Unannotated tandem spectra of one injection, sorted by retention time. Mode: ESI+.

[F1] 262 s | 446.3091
       m/z          I
---------------------
  330.1936         14
  295.2015          8
  293.2127         10
  285.1239         11
  275.1955          9
  274.9548          8
  271.1839          8
  256.1852          9
  216.1791          8
  184.1721         18
  160.0983         76
  159.0816         12
  158.0807        100
  147.1170         13
  142.0874         15
  139.0446         19
  125.0935          9
  121.0406         10
  114.0928         43
  113.0810         16
  112.0745         18
  111.0799         11

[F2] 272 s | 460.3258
       m/z          I
---------------------
  414.3224          5
  396.3106          5
  346.2215          6
  301.2128          5
  294.2077          6
  293.2091          6
  287.1137          5
  274.1990          8
  270.2093          5
  211.1352         10
  198.1805         11
  175.1160         18
  174.1116        100
  165.1270          5
  157.1018          6
  151.1170          5
  147.0779          5
  146.1158         11
  145.1037          8
  133.0985          7
  128.1066         55
  119.0874         10

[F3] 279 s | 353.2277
       m/z          I
---------------------
  353.2268        100
  351.2087         14
  351.1787          8
  337.1878          6
  287.1156          6
  259.1228          6
  254.1966          6
  239.0902          6
  231.0889          6
  229.0737          7
  202.1059          6
  197.1273          6
  191.0238          6
  159.1153          8
  151.1126          6
  147.1121          9
  135.1195          6
  133.1014          6
  119.0849          9
  117.0709          6
  107.0882          7
   91.0563          7

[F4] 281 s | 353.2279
       m/z          I
---------------------
  353.2265        100
  351.1823          8
  337.1622          2
  334.1725          4
  333.1744          4
  287.1128          8
  273.1335          2
  270.1055          3
  269.1069          8
  259.1189          4
  247.0836         10
  241.1924          2
  239.0297          4
  231.0950          3
  229.0729          7
  211.0610          3
  187.1434          3
  153.1319          2
  147.1170          3
  145.1001          2
  137.0579          3
  105.0740          8

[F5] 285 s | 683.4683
       m/z          I
---------------------
  622.0232         20
  482.2749          5
  421.2776          4
  412.2806          4
  356.2458          5
  355.2444         24
  354.2327         25
  353.2272        100
  352.2153         33
  351.2126         89
  309.1149          5
  268.1713          4
  266.1562          4
  245.1266          9
  244.1631          8
  239.1113          6
  231.1683          4
  200.1429          4
  155.1161          6
  143.1174          6
  136.0768          4
  110.0711          9

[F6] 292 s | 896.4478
       m/z          I
---------------------
  865.4082         37
  864.4020         82
  774.3926         45
  773.8935         51
  764.3577         21
  763.3576         64
  738.8749         37
  738.3715         48
  682.8389         20
  682.3370         48
  681.8303         69
  676.3247         31
  626.2958         21
  625.7913         54
  625.2919         61
  576.2580         21
  575.7570         31
  547.2831         50
  485.2211         24
  460.2509         29
  217.1163        100
  136.0755         76

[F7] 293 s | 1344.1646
       m/z          I
---------------------
 1344.1658        100
 1324.6691         14
 1249.5664         16
 1211.5940         23
 1141.5758         11
 1140.5630         16
  987.4488         11
  977.4944         18
  916.4089         16
  864.4032         15
  815.3589         17
  763.3612         20
  684.3225         12
  676.3172         12
  555.2756         31
  547.2842         23
  484.2398         12
  456.2068         37
  428.2105         11
  385.1738         19
  238.1221         13
  169.0971         11

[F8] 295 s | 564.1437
       m/z          I
---------------------
  564.1459        100
  562.3076          1
  562.1524          4
  507.1371          4
  506.1325         18
  505.1319         62
  504.1353          2
  503.1367          4
  446.1177          5
  110.0715          2

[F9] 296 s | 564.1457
       m/z          I
---------------------
  564.1437        100
  562.1479          3
  507.1366          4
  506.1330         22
  505.1317         66
  504.1410          2
  503.1334          3
  447.1213          1
  446.1226          7

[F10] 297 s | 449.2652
       m/z          I
---------------------
  449.2642         70
  447.2398         19
  432.2639          8
  431.2576         19
  429.2363          6
  345.2643          6
  295.2234          5
  275.1992          6
  201.1681          6
  175.1533         10
  159.1143          9
  150.0680          7
  140.0689         12
  140.0530          7
  139.1122          8
  139.0508        100
  137.0459         19
  135.1226          7
  131.0027          5
  121.0403         19
  109.1038          5
   96.0519          5

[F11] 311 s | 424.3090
       m/z          I
---------------------
  373.2731         11
  356.2674         16
  355.2627        100
  337.2507          5
  319.2422          4
  259.1648          3
  255.2104          3
  254.2022          7
  247.1670          6
  245.1539          8
  241.1956          4
  227.1777          4
  221.1495          3
  213.1627         10
  211.1496          3
  199.1485          6
  185.1322          2
  161.1318          4
  159.1172          5
  147.1163          4
  133.0999          3
  131.0860          3

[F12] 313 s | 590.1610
       m/z          I
---------------------
  590.1604        100
  588.1639          6
  533.1534          3
  532.1521         17
  531.1470         61
  530.1556          1
  529.1510          5
  472.1349          5

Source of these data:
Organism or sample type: Mus musculus
Mass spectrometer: impact
Health: healthy
Method: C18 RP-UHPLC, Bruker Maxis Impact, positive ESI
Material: caecum tissue
Extract: methanol-water (1:1)
Dataset: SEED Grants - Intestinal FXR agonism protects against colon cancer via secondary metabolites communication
